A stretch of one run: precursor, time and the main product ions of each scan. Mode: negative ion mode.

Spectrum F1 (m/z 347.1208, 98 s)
TOP (> 50 %):
61.990
HIGH (15–50 %):
96.959, 115.040, 341.079
MID (4–15 %):
59.010, 80.965

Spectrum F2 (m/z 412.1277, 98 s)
TOP (> 50 %):
115.040, 353.042, 354.054, 375.023, 376.036
MID (4–15 %):
355.035, 377.028
LOW (≤ 4 %):
61.985, 116.036, 116.928, 129.054, 272.075, 375.058

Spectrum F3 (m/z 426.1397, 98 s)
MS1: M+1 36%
TOP (> 50 %):
129.055
MID (4–15 %):
115.036, 353.047, 390.997
LOW (≤ 4 %):
376.031

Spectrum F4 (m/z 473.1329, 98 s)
TOP (> 50 %):
353.047, 375.034
HIGH (15–50 %):
59.016, 115.040, 129.055, 134.043, 322.076, 354.056, 390.997, 391.010, 433.278
MID (4–15 %):
59.011, 116.928, 167.007

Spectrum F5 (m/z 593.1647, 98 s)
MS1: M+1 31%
TOP (> 50 %):
134.048, 209.044, 353.050, 375.026
HIGH (15–50 %):
165.060, 281.243, 296.074, 376.036, 377.028, 390.994, 391.013, 391.044, 417.226, 434.001

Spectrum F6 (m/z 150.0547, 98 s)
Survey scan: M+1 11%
TOP (> 50 %):
107.039, 114.938, 121.055, 122.068
HIGH (15–50 %):
42.004, 78.964, 79.952, 92.023

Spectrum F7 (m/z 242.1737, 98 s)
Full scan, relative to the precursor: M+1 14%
TOP (> 50 %):
225.155
HIGH (15–50 %):
181.163, 224.167
MID (4–15 %):
41.998, 59.016, 78.920, 96.958, 121.047, 150.053, 199.069, 206.153

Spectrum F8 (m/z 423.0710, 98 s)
TOP (> 50 %):
287.146
HIGH (15–50 %):
59.015, 61.988, 78.956, 90.940, 115.031, 124.007, 129.054, 171.990, 181.161, 215.984, 225.145, 232.017, 255.234

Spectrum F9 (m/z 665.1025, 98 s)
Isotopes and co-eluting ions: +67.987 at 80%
TOP (> 50 %):
375.026
HIGH (15–50 %):
287.141, 296.055, 513.055, 527.061, 527.087
MID (4–15 %):
115.037, 192.051, 353.034, 376.039, 391.005, 480.316, 503.217, 527.106

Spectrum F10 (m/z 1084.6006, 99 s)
TOP (> 50 %):
353.052
HIGH (15–50 %):
742.532, 742.570, 816.533, 816.577
MID (4–15 %):
327.233, 742.482, 743.585, 745.195, 766.523, 766.546, 770.563

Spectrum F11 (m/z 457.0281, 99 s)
TOP (> 50 %):
375.029
HIGH (15–50 %):
353.042
MID (4–15 %):
122.058, 354.054
LOW (≤ 4 %):
121.055, 376.026

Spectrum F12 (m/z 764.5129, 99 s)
TOP (> 50 %):
764.518
HIGH (15–50 %):
303.233, 353.050, 375.023, 690.493
MID (4–15 %):
61.987, 255.232, 281.243, 301.215, 329.247, 376.031, 687.521, 690.549, 690.578

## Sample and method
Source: Homo sapiens
Mass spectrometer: ABI Sciex 6600 TripleTOF
Preparation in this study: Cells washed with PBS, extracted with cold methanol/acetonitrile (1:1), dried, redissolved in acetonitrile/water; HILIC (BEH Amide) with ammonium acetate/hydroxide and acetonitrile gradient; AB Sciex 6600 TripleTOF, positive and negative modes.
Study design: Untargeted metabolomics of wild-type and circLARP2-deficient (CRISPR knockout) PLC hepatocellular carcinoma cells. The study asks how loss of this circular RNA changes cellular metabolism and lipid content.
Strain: PLC/PRF/5 (PLC) hepatocellular carcinoma cell line
Material: Cultured cells
Genotype: circLARP2 knockout
Sample: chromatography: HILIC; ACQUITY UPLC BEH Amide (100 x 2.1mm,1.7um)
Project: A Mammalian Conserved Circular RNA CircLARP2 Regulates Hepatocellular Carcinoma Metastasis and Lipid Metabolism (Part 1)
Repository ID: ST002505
